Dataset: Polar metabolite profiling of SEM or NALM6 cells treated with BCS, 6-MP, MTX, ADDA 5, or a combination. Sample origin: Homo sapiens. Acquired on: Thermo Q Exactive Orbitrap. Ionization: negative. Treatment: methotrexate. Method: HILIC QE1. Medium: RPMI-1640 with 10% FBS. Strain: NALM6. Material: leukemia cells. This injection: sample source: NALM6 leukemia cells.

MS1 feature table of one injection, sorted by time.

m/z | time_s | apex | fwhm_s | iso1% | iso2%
135.025 | 417 | 3.3e6 | 8 | - | -
291.053 | 417 | 1.9e6 | 10 | 7 | -
255.233 | 417 | 1.7e6 | 17 | 17 | -
277.057 | 417 | 1.4e6 | 9 | - | -
247.046 | 417 | 1.0e6 | 16 | - | -
277.038 | 417 | 1.0e6 | 8 | 18 | -
353.054 | 417 | 1.0e6 | 8 | - | -
664.119 | 417 | 8.0e5 | 11 | 29 | -
365.013 | 417 | 7.1e5 | 6 | - | -
134.988 | 417 | 5.7e5 | 14 | - | -
307.067 | 417 | 5.6e5 | 6 | - | -
299.034 | 417 | 5.3e5 | 6 | - | -
290.057 | 417 | 4.9e5 | 5 | - | -
291.073 | 417 | 4.9e5 | 16 | - | -
259.046 | 417 | 4.8e5 | 10 | - | -
125.036 | 417 | 4.5e5 | 14 | - | -
279.069 | 417 | 4.3e5 | 6 | - | -
337.089 | 417 | 3.6e5 | 5 | - | -
212.057 | 417 | 3.6e5 | 10 | - | -
259.057 | 417 | 3.3e5 | 8 | - | -
367.999 | 418 | 4.7e5 | 7 | - | -
163.051 | 418 | 7.5e5 | 13 | - | -
198.986 | 418 | 7.1e5 | 13 | - | -
217.977 | 418 | 5.0e5 | 6 | - | -
239.004 | 418 | 3.2e5 | 7 | - | -
410.961 | 419 | 5.5e5 | 3 | - | -
625.950 | 419 | 3.6e5 | 3 | - | -
426.955 | 419 | 3.5e5 | 4 | - | -
261.967 | 420 | 1.3e6 | 4 | - | -
151.994 | 420 | 7.7e5 | 13 | - | -
684.958 | 420 | 7.0e5 | 5 | - | -
142.981 | 420 | 5.6e5 | 13 | - | -
165.021 | 420 | 4.3e5 | 6 | - | -
73.017 | 423 | 2.9e6 | 10 | - | -
76.988 | 423 | 2.4e6 | 8 | - | -
174.017 | 423 | 1.4e6 | 8 | - | -
99.033 | 423 | 6.0e5 | 8 | - | -
150.017 | 423 | 4.3e5 | 6 | - | -
153.991 | 425 | 5.5e5 | 10 | - | -
250.985 | 428 | 3.5e6 | 5 | - | -
281.052 | 428 | 2.8e6 | 4 | 7 | -
118.015 | 428 | 1.1e6 | 13 | - | -
350.976 | 428 | 1.0e6 | 5 | 24 | -
230.067 | 428 | 9.0e5 | 4 | - | -
277.057 | 428 | 8.3e5 | 4 | - | -
86.025 | 428 | 8.0e5 | 14 | - | -
229.987 | 428 | 7.9e5 | 4 | - | -
100.041 | 428 | 7.4e5 | 14 | - | -
135.026 | 428 | 6.5e5 | 6 | - | -
135.037 | 428 | 6.0e5 | 6 | - | -
167.018 | 428 | 5.9e5 | 6 | - | -
292.068 | 428 | 5.8e5 | 3 | - | -
76.970 | 428 | 5.5e5 | 10 | - | -
303.034 | 428 | 5.0e5 | 5 | - | -
156.030 | 428 | 4.8e5 | 19 | - | -
114.986 | 428 | 4.5e5 | 10 | - | -
191.039 | 428 | 4.3e5 | 6 | - | -
72.993 | 428 | 3.7e5 | 13 | - | -
279.037 | 428 | 3.6e5 | 5 | - | -
335.073 | 428 | 3.4e5 | 3 | - | -
343.052 | 428 | 3.4e5 | 4 | - | -
189.052 | 428 | 3.2e5 | 13 | - | -
245.972 | 429 | 2.8e6 | 3 | - | -
80.965 | 431 | 1.7e6 | 13 | - | -
145.008 | 433 | 5.5e6 | 13 | - | -
99.009 | 433 | 4.4e6 | 18 | - | -
337.042 | 433 | 4.1e6 | 4 | - | -
306.052 | 433 | 3.9e6 | 3 | - | -
320.063 | 433 | 3.4e6 | 3 | 10 | -
249.062 | 433 | 3.4e6 | 6 | - | -
71.014 | 433 | 3.4e6 | 8 | - | -
226.997 | 433 | 3.3e6 | 6 | - | -
289.038 | 433 | 3.0e6 | 3 | - | -
351.038 | 433 | 2.8e6 | 11 | - | -
214.997 | 433 | 2.6e6 | 6 | - | -
357.058 | 433 | 2.1e6 | 8 | 13 | 1
323.043 | 433 | 2.1e6 | 3 | - | -
317.032 | 433 | 2.0e6 | 3 | - | -
278.057 | 433 | 2.0e6 | 3 | - | -
313.018 | 433 | 1.8e6 | 3 | 13 | -
209.031 | 433 | 1.7e6 | 6 | - | -
364.991 | 433 | 1.7e6 | 6 | - | -
259.985 | 433 | 1.6e6 | 3 | - | -
348.058 | 433 | 1.5e6 | 8 | - | -
431.077 | 433 | 1.4e6 | 3 | - | -
98.967 | 433 | 1.4e6 | 6 | - | -
277.057 | 433 | 1.3e6 | 3 | - | -
145.022 | 433 | 1.3e6 | 10 | - | -
85.030 | 433 | 1.2e6 | 14 | - | -
331.029 | 433 | 1.1e6 | 3 | - | -
381.049 | 433 | 1.1e6 | 8 | 4 | -
230.067 | 433 | 1.1e6 | 3 | - | -
145.005 | 433 | 1.1e6 | 10 | - | -
259.977 | 433 | 1.1e6 | 6 | 24 | -
145.026 | 433 | 1.1e6 | 6 | - | -
353.054 | 433 | 1.1e6 | 3 | - | -
321.046 | 433 | 1.0e6 | 6 | - | -
305.033 | 433 | 1.0e6 | 8 | - | -
261.062 | 433 | 9.6e5 | 3 | - | -
102.020 | 433 | 9.4e5 | 11 | - | -
274.057 | 433 | 9.3e5 | 3 | - | -
350.042 | 433 | 9.1e5 | 3 | - | -
216.993 | 433 | 9.0e5 | 6 | - | -
302.052 | 433 | 8.9e5 | 3 | - | -
116.983 | 433 | 8.2e5 | 10 | - | -
229.986 | 433 | 7.9e5 | 3 | - | -
160.025 | 433 | 7.8e5 | 16 | - | -
83.014 | 433 | 7.7e5 | 18 | - | -
364.042 | 433 | 7.2e5 | 4 | - | -
316.036 | 433 | 7.1e5 | 5 | - | -
262.057 | 433 | 7.0e5 | 3 | - | -
226.013 | 433 | 6.8e5 | 6 | - | -
275.041 | 433 | 6.5e5 | 3 | - | -
362.994 | 433 | 6.3e5 | 4 | - | -
323.062 | 433 | 6.2e5 | 11 | 36 | -
304.036 | 433 | 6.2e5 | 5 | - | -
293.052 | 433 | 6.0e5 | 3 | - | -
340.967 | 433 | 5.8e5 | 4 | - | -
148.033 | 433 | 5.7e5 | 13 | - | -
308.068 | 433 | 5.6e5 | 3 | - | -
273.073 | 433 | 5.6e5 | 10 | - | -
311.063 | 433 | 5.4e5 | 4 | - | -
248.078 | 433 | 5.3e5 | 4 | - | -
437.075 | 433 | 5.2e5 | 8 | - | -
277.944 | 433 | 4.9e5 | 3 | - | -
241.047 | 433 | 4.7e5 | 4 | - | -
332.032 | 433 | 4.6e5 | 4 | - | -
322.047 | 433 | 4.6e5 | 6 | - | -
416.948 | 433 | 4.6e5 | 5 | - | -
200.020 | 433 | 4.6e5 | 11 | - | -
151.981 | 433 | 4.5e5 | 8 | - | -
375.999 | 433 | 4.4e5 | 8 | - | -
355.053 | 433 | 4.4e5 | 6 | - | -
367.998 | 433 | 4.2e5 | 5 | - | -
91.728 | 433 | 4.2e5 | 8 | - | -
449.106 | 433 | 3.9e5 | 6 | - | -
259.046 | 433 | 3.9e5 | 4 | - | -
135.056 | 433 | 3.7e5 | 13 | - | -
135.022 | 433 | 3.7e5 | 10 | - | -
466.085 | 433 | 3.5e5 | 4 | - | -
126.986 | 433 | 3.5e5 | 13 | - | -
226.048 | 433 | 3.5e5 | 5 | - | -
273.062 | 433 | 3.4e5 | 5 | - | -
277.962 | 433 | 3.4e5 | 8 | - | -
328.992 | 433 | 3.3e5 | 5 | - | -
380.065 | 433 | 3.2e5 | 8 | - | -
111.020 | 433 | 3.2e5 | 29 | - | -
182.988 | 434 | 1.9e6 | 6 | - | -
168.984 | 434 | 1.9e6 | 13 | - | -
202.973 | 434 | 1.6e6 | 6 | - | -
197.003 | 434 | 9.0e5 | 29 | - | -
167.989 | 434 | 7.3e5 | 53 | - | -
144.968 | 434 | 6.7e5 | 8 | - | -
144.002 | 434 | 5.4e5 | 6 | - | -
145.030 | 434 | 4.6e5 | 5 | - | -
170.995 | 434 | 4.3e5 | 10 | - | -
145.032 | 434 | 4.1e5 | 5 | - | -
139.994 | 434 | 4.0e5 | 24 | - | -
226.018 | 434 | 3.9e5 | 5 | - | -
125.007 | 434 | 3.2e5 | 8 | - | -
334.047 | 436 | 5.3e6 | 4 | - | -
396.960 | 436 | 3.9e6 | 6 | - | -
245.972 | 436 | 2.9e6 | 6 | 8 | -
336.047 | 436 | 2.3e6 | 8 | - | -
366.997 | 436 | 1.7e6 | 4 | - | -
333.028 | 436 | 1.5e6 | 4 | 10 | -
362.042 | 436 | 1.4e6 | 12 | - | -
316.068 | 436 | 8.2e5 | 14 | - | -
426.938 | 436 | 8.0e5 | 6 | 25 | -
261.967 | 436 | 6.6e5 | 4 | - | -
288.041 | 436 | 6.6e5 | 8 | - | -
330.047 | 436 | 6.2e5 | 8 | - | -
349.023 | 436 | 5.8e5 | 4 | - | -
291.053 | 436 | 5.8e5 | 6 | - | -
319.048 | 436 | 4.1e5 | 8 | - | -
276.073 | 436 | 4.1e5 | 8 | - | -
451.055 | 436 | 4.0e5 | 6 | - | -
233.972 | 436 | 4.0e5 | 5 | - | -
297.023 | 436 | 3.9e5 | 5 | - | -
365.043 | 436 | 3.8e5 | 5 | - | -
394.992 | 436 | 3.7e5 | 5 | - | -
352.042 | 436 | 3.5e5 | 11 | - | -
356.111 | 436 | 3.3e5 | 6 | - | -
303.975 | 436 | 3.1e5 | 5 | - | -
337.042 | 439 | 4.9e6 | 4 | - | -
363.038 | 439 | 3.9e6 | 8 | - | -
226.997 | 439 | 3.4e6 | 3 | 4 | 34
309.047 | 439 | 2.4e6 | 4 | 14 | -
158.994 | 439 | 2.4e6 | 14 | - | -
305.015 | 439 | 1.6e6 | 4 | 14 | -
281.052 | 439 | 1.1e6 | 5 | - | -
229.977 | 439 | 9.6e5 | 4 | - | -
222.992 | 439 | 9.6e5 | 5 | - | -
226.013 | 439 | 8.9e5 | 4 | - | -
307.031 | 439 | 7.6e5 | 5 | - | -
249.026 | 439 | 5.3e5 | 13 | - | -
367.033 | 439 | 3.5e5 | 9 | - | -
355.052 | 439 | 3.2e5 | 5 | - | -
245.972 | 441 | 1.6e6 | 4 | - | -
299.022 | 441 | 1.5e6 | 6 | - | -
344.031 | 441 | 8.3e5 | 6 | - | -
114.020 | 441 | 4.5e5 | 21 | - | -
315.017 | 441 | 4.4e5 | 9 | - | -
298.026 | 441 | 4.1e5 | 4 | - | -
245.031 | 441 | 4.1e5 | 4 | - | -
73.017 | 442 | 2.4e6 | 8 | - | -
261.967 | 444 | 3.7e6 | 5 | - | -
277.962 | 444 | 2.0e6 | 5 | - | -
410.961 | 444 | 1.5e6 | 4 | 15 | 10
276.988 | 444 | 1.1e6 | 4 | - | -
277.944 | 444 | 1.1e6 | 5 | - | -
233.972 | 444 | 1.1e6 | 5 | - | -
426.955 | 444 | 1.1e6 | 4 | - | -
259.985 | 444 | 9.9e5 | 4 | - | -
625.950 | 444 | 9.3e5 | 8 | - | -
229.977 | 444 | 9.3e5 | 5 | - | -
593.959 | 444 | 6.2e5 | 5 | - | -
260.993 | 444 | 5.7e5 | 5 | - | -
322.981 | 444 | 5.0e5 | 5 | - | -
330.048 | 444 | 3.7e5 | 5 | - | -
183.007 | 445 | 2.6e6 | 23 | - | -
152.996 | 445 | 1.1e6 | 23 | - | -
185.004 | 445 | 9.2e5 | 32 | - | -
94.981 | 445 | 7.4e5 | 13 | - | -
144.003 | 445 | 7.3e5 | 16 | - | -
212.998 | 445 | 6.4e5 | 34 | - | -
306.986 | 449 | 5.6e6 | 3 | 13 | 8
195.811 | 449 | 5.1e6 | 8 | - | -
335.043 | 449 | 4.4e6 | 3 | 8 | -
363.038 | 449 | 4.3e6 | 3 | 12 | -
160.842 | 449 | 3.4e6 | 8 | - | -
199.805 | 449 | 3.3e6 | 8 | - | -
162.839 | 449 | 3.3e6 | 6 | - | -
345.028 | 449 | 3.3e6 | 3 | 10 | 5
365.993 | 449 | 3.1e6 | 3 | 14 | 6
390.037 | 449 | 2.9e6 | 3 | - | -
379.033 | 449 | 2.7e6 | 3 | 12 | -
351.038 | 449 | 2.4e6 | 3 | 14 | -
364.991 | 449 | 1.6e6 | 3 | - | -
307.049 | 449 | 1.4e6 | 3 | - | -
229.977 | 449 | 1.4e6 | 3 | - | -
247.046 | 449 | 1.3e6 | 3 | - | -
261.967 | 449 | 1.3e6 | 4 | - | -
138.002 | 449 | 1.1e6 | 5 | - | -
269.879 | 449 | 1.1e6 | 3 | - | -
362.042 | 449 | 1.1e6 | 3 | - | -
361.023 | 449 | 9.6e5 | 3 | - | -
222.992 | 449 | 9.1e5 | 3 | - | -
344.032 | 449 | 9.0e5 | 3 | - | -
367.033 | 449 | 8.6e5 | 4 | - | -
124.988 | 449 | 8.5e5 | 10 | - | -
334.047 | 449 | 8.2e5 | 3 | - | -
271.877 | 449 | 7.7e5 | 3 | - | -
333.028 | 449 | 7.6e5 | 3 | - | -
410.961 | 449 | 7.4e5 | 4 | - | -
397.965 | 449 | 7.4e5 | 3 | - | -
378.037 | 449 | 7.2e5 | 3 | - | -
233.972 | 449 | 7.0e5 | 5 | - | -
249.026 | 449 | 6.9e5 | 3 | - | -
409.044 | 449 | 6.0e5 | 3 | - | -
277.962 | 449 | 6.0e5 | 5 | - | -
174.041 | 449 | 5.9e5 | 8 | - | -
273.026 | 449 | 5.8e5 | 4 | - | -
108.022 | 449 | 5.3e5 | 16 | - | -
160.025 | 449 | 5.3e5 | 11 | - | -
402.118 | 449 | 5.2e5 | 6 | 41 | -
350.042 | 449 | 4.9e5 | 4 | - | -
279.053 | 449 | 4.9e5 | 3 | - | -
323.043 | 449 | 4.8e5 | 4 | - | -
168.031 | 449 | 4.6e5 | 5 | - | -
142.981 | 449 | 4.4e5 | 6 | - | -
234.062 | 449 | 4.0e5 | 4 | - | -
260.993 | 449 | 3.9e5 | 4 | - | -
305.033 | 449 | 3.8e5 | 8 | - | -
274.057 | 449 | 3.8e5 | 6 | - | -
233.031 | 449 | 3.8e5 | 4 | - | -
224.972 | 449 | 3.8e5 | 5 | - | -
262.057 | 449 | 3.7e5 | 4 | - | -
140.036 | 449 | 3.7e5 | 10 | - | -
232.066 | 449 | 3.5e5 | 5 | - | -
100.041 | 449 | 3.5e5 | 6 | - | -
255.233 | 449 | 3.4e5 | 4 | - | -
360.026 | 449 | 3.2e5 | 4 | - | -
381.049 | 449 | 3.2e5 | 5 | - | -
236.998 | 450 | 3.2e5 | 6 | - | -
214.997 | 450 | 3.4e6 | 6 | - | -
144.967 | 450 | 2.8e6 | 6 | - | -
145.060 | 450 | 1.9e6 | 6 | - | -
178.975 | 450 | 1.5e6 | 13 | - | -
216.994 | 450 | 1.2e6 | 6 | - | -
140.983 | 450 | 1.2e6 | 24 | - | -
196.986 | 450 | 9.7e5 | 6 | - | -
142.015 | 450 | 8.3e5 | 45 | - | -
139.999 | 450 | 8.3e5 | 21 | - | -
309.047 | 450 | 7.6e5 | 5 | - | -
141.020 | 450 | 6.8e5 | 10 | - | -
201.802 | 450 | 6.8e5 | 6 | - | -
145.045 | 450 | 4.4e5 | 10 | - | -
307.031 | 450 | 4.3e5 | 5 | - | -
371.047 | 450 | 3.2e5 | 8 | - | -
242.080 | 452 | 5.0e6 | 3 | 8 | -
161.009 | 452 | 5.0e6 | 6 | - | -
231.063 | 452 | 4.6e6 | 3 | - | -
226.997 | 452 | 4.3e6 | 6 | 5 | 34
364.058 | 452 | 4.2e6 | 3 | - | -
201.052 | 452 | 4.1e6 | 5 | - | -
96.970 | 452 | 3.8e6 | 11 | - | -
175.025 | 452 | 3.4e6 | 10 | - | -
292.073 | 452 | 2.9e6 | 5 | - | -
390.037 | 452 | 2.5e6 | 3 | - | -
383.048 | 452 | 2.4e6 | 5 | 12 | 1
231.051 | 452 | 2.1e6 | 3 | 11 | -
158.994 | 452 | 1.9e6 | 6 | - | -
337.058 | 452 | 1.7e6 | 3 | 12 | -
85.030 | 452 | 1.6e6 | 6 | - | -
125.024 | 452 | 1.5e6 | 8 | - | -
319.048 | 452 | 1.4e6 | 3 | 2 | -
118.051 | 452 | 1.4e6 | 8 | - | -
335.017 | 452 | 1.3e6 | 3 | - | -
112.988 | 452 | 1.3e6 | 13 | - | -
215.033 | 452 | 1.3e6 | 8 | - | -
283.988 | 452 | 1.2e6 | 3 | - | -
277.057 | 452 | 1.2e6 | 3 | - | -
323.063 | 452 | 1.1e6 | 3 | - | -
155.035 | 452 | 1.1e6 | 5 | - | -
139.985 | 452 | 1.1e6 | 8 | - | -
130.981 | 452 | 1.1e6 | 6 | - | -
83.014 | 452 | 9.2e5 | 8 | - | -
215.057 | 452 | 9.1e5 | 5 | - | -
275.042 | 452 | 9.0e5 | 3 | - | -
294.070 | 452 | 8.9e5 | 12 | 3 | -
141.031 | 452 | 8.7e5 | 5 | - | -
291.073 | 452 | 8.6e5 | 5 | - | -
269.880 | 452 | 8.5e5 | 3 | - | -
382.966 | 452 | 8.2e5 | 3 | - | -
226.013 | 452 | 8.1e5 | 5 | - | -
334.047 | 452 | 7.9e5 | 3 | - | -
123.062 | 452 | 7.5e5 | 6 | - | -
245.031 | 452 | 7.4e5 | 3 | - | -
344.031 | 452 | 7.1e5 | 3 | - | -
235.046 | 452 | 6.8e5 | 6 | - | -
307.048 | 452 | 6.6e5 | 3 | - | -
308.981 | 452 | 6.3e5 | 3 | - | -
72.993 | 452 | 6.3e5 | 15 | - | -
286.003 | 452 | 6.3e5 | 3 | - | -
348.058 | 452 | 6.0e5 | 4 | - | -
276.073 | 452 | 5.7e5 | 4 | - | -
276.988 | 452 | 5.6e5 | 4 | - | -
139.015 | 452 | 5.5e5 | 11 | - | -
275.014 | 452 | 5.4e5 | 6 | - | -
293.052 | 452 | 5.3e5 | 5 | - | -
113.025 | 452 | 5.2e5 | 8 | - | -
172.025 | 452 | 4.5e5 | 11 | - | -
230.067 | 452 | 4.4e5 | 6 | - | -
184.025 | 452 | 4.1e5 | 10 | - | -
318.052 | 452 | 3.8e5 | 5 | - | -
439.149 | 452 | 3.7e5 | 6 | 10 | -
263.041 | 452 | 3.7e5 | 3 | - | -
289.021 | 452 | 3.7e5 | 6 | - | -
273.026 | 452 | 3.5e5 | 3 | - | -
336.063 | 452 | 3.5e5 | 4 | - | -
406.045 | 452 | 3.5e5 | 5 | - | -
232.046 | 452 | 3.4e5 | 3 | - | -
244.023 | 452 | 3.4e5 | 4 | - | -
333.047 | 452 | 3.3e5 | 5 | - | -
132.868 | 452 | 3.3e5 | 6 | - | -
423.090 | 452 | 3.2e5 | 6 | - | -
73.017 | 455 | 2.9e6 | 10 | - | -
226.997 | 458 | 3.0e6 | 3 | - | -
242.080 | 458 | 2.4e6 | 4 | - | -
245.972 | 458 | 1.8e6 | 3 | 7 | 4
228.994 | 458 | 1.1e6 | 3 | - | -
261.967 | 458 | 5.9e5 | 5 | - | -
222.999 | 458 | 5.1e5 | 4 | - | -
242.080 | 462 | 2.9e6 | 8 | - | -
124.988 | 462 | 3.8e5 | 24 | - | -
338.078 | 463 | 4.2e6 | 8 | - | -
311.063 | 463 | 3.2e6 | 3 | 14 | -
291.036 | 463 | 2.8e6 | 3 | 14 | -
160.992 | 463 | 2.7e6 | 11 | - | -
337.042 | 463 | 2.5e6 | 3 | 12 | -
197.808 | 463 | 2.3e6 | 8 | - | -
353.054 | 463 | 2.1e6 | 12 | 13 | 10
145.009 | 463 | 1.9e6 | 10 | - | -
145.019 | 463 | 1.8e6 | 10 | - | -
195.811 | 463 | 1.7e6 | 6 | - | -
139.985 | 463 | 1.6e6 | 8 | - | -
231.062 | 463 | 1.5e6 | 6 | - | -
233.067 | 463 | 1.3e6 | 4 | - | -
215.033 | 463 | 1.3e6 | 23 | - | -
215.056 | 463 | 1.3e6 | 16 | - | -
130.051 | 463 | 1.2e6 | 21 | - | -
179.020 | 463 | 1.2e6 | 6 | - | -
307.031 | 463 | 1.1e6 | 4 | - | -
158.994 | 463 | 1.1e6 | 6 | - | -
145.022 | 463 | 1.1e6 | 6 | - | -
226.013 | 463 | 1.0e6 | 3 | - | -
222.999 | 463 | 9.7e5 | 7 | - | -
195.051 | 463 | 8.9e5 | 8 | - | -
155.035 | 463 | 8.6e5 | 21 | - | -
